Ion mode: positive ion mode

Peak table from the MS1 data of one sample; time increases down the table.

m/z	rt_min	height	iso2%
158.961	0.41	1.1e2	-
128.950	0.46	4.9e1	-
128.953	0.52	6.0e1	-
158.002	0.61	6.0e1	-
118.943	0.63	4.7e1	-
143.960	0.63	4.6e1	-
128.951	0.64	4.8e1	-
112.112	0.67	8.0e1	-
129.139	0.69	7.0e1	-
638.862	0.71	1.6e2	-
100.024	0.71	7.7e1	-
412.914	0.71	7.6e1	-
308.887	0.71	6.8e1	-
128.936	0.71	4.6e1	-
240.911	0.72	1.6e2	-
268.943	0.72	1.5e2	-
224.989	0.72	1.5e2	-
382.918	0.72	1.5e2	-
224.903	0.72	1.4e2	-
641.860	0.72	1.4e2	-
201.975	0.72	1.4e2	-
202.971	0.72	1.3e2	-
125.987	0.72	1.2e2	-
267.926	0.72	1.2e2	-
312.906	0.72	1.1e2	-
184.961	0.72	1.1e2	-
426.877	0.72	1.1e2	-
151.951	0.72	1.1e2	-
226.902	0.72	8.9e1	-
540.858	0.72	7.9e1	-
105.963	0.72	7.6e1	-
680.799	0.72	7.4e1	-
153.950	0.72	7.4e1	-
383.916	0.72	6.8e1	-
310.883	0.72	6.7e1	-
133.001	0.72	6.6e1	-
105.003	0.72	6.4e1	-
214.914	0.72	6.2e1	-
296.938	0.72	6.1e1	-
110.266	0.72	6.1e1	-
129.024	0.72	5.1e1	-
126.938	0.72	5.0e1	-
424.863	0.72	4.9e1	-
107.961	0.72	4.9e1	-
123.041	0.73	8.5e1	-
754.550	0.79	1.4e2	-
158.092	0.83	9.9e1	-
416.742	0.84	1.2e2	-
349.000	0.84	9.7e1	-
105.112	0.85	1.3e2	-
120.064	0.85	7.2e1	-
102.053	0.86	1.6e2	-
310.821	0.86	1.2e2	-
186.022	0.86	9.3e1	-
149.066	0.86	6.8e1	-
189.136	0.86	6.3e1	-
604.996	0.87	7.5e1	-
249.037	0.87	5.2e1	-
304.149	0.90	7.1e1	-
115.087	0.90	4.6e1	-
448.153	0.91	1.4e2	-
489.178	0.91	1.4e2	-
887.132	0.91	9.6e1	-
246.060	0.91	7.7e1	-
641.068	0.92	1.6e2	-
786.114	0.92	1.2e2	-
127.041	0.92	1.1e2	-
507.086	0.92	1.0e2	-
145.049	0.92	1.0e2	-
163.060	0.92	9.5e1	-
1019.144	0.92	9.1e1	-
343.115	0.92	8.7e1	-
157.016	0.92	5.5e1	-
184.074	0.92	5.2e1	-
857.152	0.92	4.6e1	-
261.031	0.93	1.2e2	-
782.154	0.93	9.1e1	-
893.152	0.93	8.8e1	-
377.044	0.93	8.5e1	-
247.053	0.93	8.1e1	-
758.026	0.93	7.6e1	-
141.020	0.93	6.2e1	-
162.076	0.93	5.9e1	-
1448.146	0.93	5.3e1	-
904.059	0.93	4.6e1	-
794.959	0.94	1.5e2	-
613.139	0.94	1.4e2	-
307.073	0.94	1.1e2	-
133.061	0.94	1.1e2	-
812.231	0.94	9.4e1	-
1049.159	0.94	7.8e1	-
715.010	0.94	6.6e1	-
189.039	0.94	6.3e1	-
321.047	0.94	5.4e1	-
1285.135	0.94	5.4e1	-
460.190	0.95	1.6e2	-
940.089	0.95	1.3e2	-
1175.016	0.95	1.1e2	-
650.181	0.95	9.2e1	-
814.162	0.95	8.8e1	-
813.198	0.95	7.1e1	-
1177.028	0.95	7.1e1	-
1328.080	0.95	5.6e1	-
436.949	0.96	1.2e2	-
931.101	0.96	1.1e2	-
1103.044	0.96	9.3e1	-
834.904	0.96	8.7e1	-
340.075	0.96	6.8e1	-
264.020	0.96	7.7e1	-
304.141	0.96	6.7e1	-
833.927	0.96	6.0e1	-
571.857	0.97	8.7e1	-
572.090	0.97	8.2e1	-
840.975	0.97	6.1e1	-
230.989	1.01	1.0e2	-
758.044	1.06	4.9e1	-
495.004	1.07	5.3e1	-
534.129	1.08	5.0e1	-
157.013	1.10	5.5e1	-
619.983	1.13	5.5e1	-
332.993	1.17	8.4e1	-
333.996	1.18	9.7e1	-
129.018	1.23	5.0e1	-
141.019	1.24	1.1e2	-
177.038	1.24	1.1e2	-
141.016	1.25	9.8e1	-
344.074	1.31	1.2e2	-
115.038	1.32	9.1e1	-
131.092	1.33	1.3e2	-
348.063	1.33	1.1e2	-
205.033	1.33	8.4e1	-
280.078	1.33	6.7e1	-
177.039	1.33	5.3e1	-
146.092	1.33	4.8e1	-
124.039	1.34	9.3e1	-
113.964	1.34	4.6e1	-
413.957	1.39	4.9e1	-
141.958	1.40	9.1e1	-
340.074	1.42	9.5e1	-
104.054	1.42	5.0e1	-
133.031	1.43	1.2e2	-
615.158	1.43	7.1e1	-
162.021	1.44	1.0e2	-
615.150	1.44	7.1e1	-
308.513	1.45	1.2e2	-
721.018	1.45	8.7e1	37
251.066	1.45	7.4e1	-
816.142	1.45	6.9e1	-
233.056	1.46	1.4e2	-
308.590	1.46	7.1e1	-
311.092	1.46	6.5e1	-
665.087	1.47	6.5e1	-
1079.034	1.47	6.0e1	-
1081.047	1.47	5.3e1	-
667.102	1.48	1.0e2	-
1080.027	1.48	8.6e1	-
1023.110	1.49	1.4e2	23
435.946	1.51	5.3e1	-
413.952	1.51	7.7e1	-
692.011	1.53	6.1e1	-
810.923	1.53	5.7e1	-
694.012	1.56	5.7e1	-
287.966	1.57	1.3e2	-
695.014	1.57	6.5e1	-
362.030	1.58	5.2e1	-
661.080	1.59	6.5e1	-
145.049	1.59	4.8e1	-
119.035	1.60	1.4e2	-
663.056	1.60	1.1e2	-
998.115	1.60	9.8e1	45
1102.036	1.60	6.5e1	70
1116.028	1.60	6.0e1	-
397.988	1.61	1.3e2	-
757.005	1.61	1.1e2	-
1022.072	1.61	5.9e1	-
1051.027	1.62	5.3e1	-
1411.069	1.62	4.7e1	-
693.015	1.62	1.6e2	-
575.995	1.62	1.3e2	-
120.028	1.62	1.1e2	-
320.036	1.62	9.5e1	-
1102.023	1.62	7.7e1	59
567.030	1.62	5.1e1	-
302.061	1.63	5.7e1	-
413.947	1.67	8.0e1	52
304.039	1.67	9.1e1	-
130.049	1.68	1.6e2	-
285.934	1.70	5.7e1	-
211.962	1.71	1.3e2	-
326.959	1.71	1.1e2	-
228.964	1.72	8.4e1	-
277.028	1.72	7.4e1	-
298.006	1.72	5.9e1	-
256.963	1.72	5.9e1	-
256.126	1.73	6.0e1	-
502.097	1.75	8.7e1	-
286.089	1.78	5.6e1	-
160.107	1.80	5.0e1	-
600.152	1.82	4.8e1	-
408.095	1.83	7.7e1	-
470.095	1.84	5.5e1	-
322.101	1.84	5.0e1	-
101.023	1.85	9.9e1	-
482.092	1.86	9.7e1	-
346.045	1.86	7.1e1	-
485.099	1.87	1.1e2	-
482.088	1.87	9.9e1	-
667.047	1.87	6.4e1	-
312.127	1.88	1.6e2	-
130.048	1.88	1.6e2	-
538.111	1.88	1.4e2	-
972.152	1.88	1.1e2	32
298.560	1.88	1.1e2	-
275.559	1.88	9.4e1	-
409.078	1.88	7.8e1	-
486.095	1.88	7.0e1	-
243.046	1.88	5.2e1	-
269.561	1.88	4.8e1	-
289.966	1.88	4.8e1	-
213.978	1.88	4.7e1	-
136.075	1.89	8.9e1	-
364.110	1.89	7.1e1	-
166.068	1.89	8.6e1	-
328.118	1.90	6.5e1	-
113.023	1.90	5.6e1	-
239.064	1.91	7.6e1	-
241.153	1.92	7.4e1	-
158.002	1.92	5.9e1	-
286.087	1.95	6.5e1	-
308.085	1.96	5.7e1	-
138.091	2.00	1.1e2	-
412.150	2.00	9.4e1	-
473.202	2.00	5.5e1	-
141.959	2.02	1.3e2	-
143.033	2.02	4.6e1	-
164.074	2.03	1.4e2	-
148.053	2.03	7.9e1	-
241.151	2.03	5.4e1	-
116.069	2.04	9.2e1	-
152.058	2.04	4.7e1	-
133.106	2.05	5.0e1	-
392.104	2.07	7.0e1	-
616.174	2.07	5.8e1	-
102.127	2.08	1.0e2	-
158.002	2.11	7.3e1	-
128.952	2.12	4.9e1	-
342.134	2.16	1.6e2	-
229.153	2.17	6.0e1	-
286.087	2.18	1.1e2	-
347.005	2.20	6.1e1	-
203.080	2.20	5.1e1	-
221.089	2.20	4.7e1	-
307.075	2.22	6.0e1	-
145.049	2.23	1.3e2	-
318.042	2.23	1.1e2	-
247.113	2.23	6.7e1	-
451.122	2.23	6.3e1	-
691.066	2.24	8.6e1	-
127.039	2.24	8.0e1	-
325.105	2.24	6.0e1	-
163.061	2.24	5.9e1	-
132.048	2.25	1.6e2	-
233.980	2.26	8.9e1	-
287.106	2.26	8.4e1	-
174.967	2.27	4.7e1	-
383.131	2.27	4.6e1	-
645.106	2.27	6.4e1	-
128.953	2.30	6.0e1	-
286.139	2.31	6.7e1	-
534.119	2.31	4.6e1	-
146.058	2.34	1.5e2	-
186.957	2.34	4.7e1	-
146.060	2.35	1.6e2	-
325.129	2.35	4.6e1	-
403.106	2.36	1.2e2	-
208.058	2.38	5.5e1	-
594.130	2.38	5.2e1	-
568.151	2.39	1.3e2	-
508.135	2.40	1.4e2	-
530.136	2.41	1.6e2	-
509.147	2.41	6.5e1	-
343.035	2.42	1.5e2	-
358.997	2.43	1.1e2	-
322.108	2.43	9.7e1	-
305.086	2.43	7.4e1	-
357.993	2.44	1.6e2	-
143.034	2.44	8.7e1	-
223.051	2.44	4.7e1	-
223.054	2.46	5.0e1	-
186.954	2.47	4.7e1	-
508.137	2.49	9.5e1	-
327.042	2.50	1.5e2	-
341.994	2.50	7.4e1	-
752.030	2.50	4.6e1	-
311.069	2.51	1.5e2	-
750.019	2.51	1.1e2	-
313.045	2.51	8.9e1	-
109.027	2.51	7.7e1	-
118.031	2.51	6.5e1	-
461.956	2.52	9.3e1	45
166.035	2.52	8.1e1	-
431.991	2.52	6.3e1	29
310.072	2.53	1.6e2	-
148.025	2.53	5.3e1	-
121.084	2.55	1.0e2	-
131.048	2.55	5.5e1	-
149.060	2.55	4.9e1	-
236.129	2.56	1.0e2	-
394.190	2.58	7.5e1	-
134.065	2.60	4.7e1	-
358.081	2.62	1.6e2	-
365.182	2.62	7.5e1	-
112.075	2.62	5.0e1	-
252.069	2.63	8.5e1	-
162.055	2.66	7.8e1	-
195.122	2.66	6.9e1	-
221.121	2.68	5.1e1	-
282.974	2.72	1.3e2	-
228.048	2.72	1.1e2	-
225.074	2.72	1.1e2	-
508.995	2.72	9.4e1	-
479.036	2.72	7.5e1	-
735.021	2.72	5.9e1	-
210.040	2.72	5.3e1	-
186.958	2.72	5.1e1	-
298.010	2.72	4.7e1	-
206.043	2.73	9.1e1	-
182.043	2.73	8.2e1	-
253.061	2.74	1.5e2	-
415.105	2.74	1.3e2	-
279.131	2.76	6.8e1	-
130.009	2.77	4.9e1	-
724.198	2.79	4.9e1	-
354.071	2.80	6.6e1	-
574.081	2.81	1.3e2	-
225.072	2.81	1.2e2	-
299.048	2.81	1.1e2	-
793.070	2.81	9.8e1	-
375.030	2.81	9.3e1	-
453.044	2.81	9.2e1	-
283.072	2.81	9.0e1	-
545.129	2.81	7.6e1	-
326.083	2.81	6.8e1	-
314.004	2.81	5.7e1	-
536.011	2.81	5.3e1	-
174.967	2.82	6.7e1	-
161.059	2.82	6.3e1	-
319.124	2.87	1.1e2	-
339.050	2.87	7.2e1	-
207.062	2.88	8.3e1	-
158.002	2.89	1.0e2	-
207.066	2.89	8.9e1	-
454.116	2.93	6.4e1	-
570.077	2.93	6.0e1	-
746.208	2.94	8.0e1	-
186.957	2.94	5.0e1	-
285.989	2.96	8.7e1	-
284.988	2.97	1.1e2	-
213.035	2.97	7.9e1	-
244.969	2.97	6.3e1	-
549.123	2.98	8.6e1	-
113.964	2.99	1.4e2	-
227.173	3.00	6.1e1	-
310.153	3.01	4.8e1	-
369.108	3.03	5.0e1	-
298.091	3.04	1.3e2	-
130.967	3.05	9.5e1	-
130.008	3.05	4.7e1	-
355.096	3.06	5.2e1	-
111.019	3.09	4.9e1	-
130.009	3.09	4.6e1	-
532.144	3.10	7.1e1	-
268.099	3.10	5.1e1	-
128.952	3.12	6.1e1	-
334.027	3.14	1.2e2	-
117.090	3.14	6.5e1	-
363.098	3.14	5.6e1	-
186.958	3.14	5.0e1	-
673.229	3.14	4.7e1	-
330.209	3.15	6.3e1	-
664.111	3.15	5.8e1	-
597.088	3.17	1.2e2	-
382.013	3.17	1.2e2	-
339.984	3.17	1.2e2	-
423.037	3.17	8.8e1	-
339.980	3.18	1.0e2	-
137.022	3.18	7.5e1	-
281.095	3.19	6.0e1	-
211.059	3.20	1.5e2	-
413.128	3.20	1.4e2	-
173.021	3.20	8.9e1	-
426.014	3.20	7.0e1	-
139.036	3.20	5.6e1	-
207.065	3.20	5.0e1	-
577.186	3.21	1.6e2	-
753.240	3.21	5.1e1	-
189.073	3.22	1.4e2	-
405.094	3.25	5.7e1	-
163.074	3.26	1.5e2	-
381.086	3.26	7.7e1	-
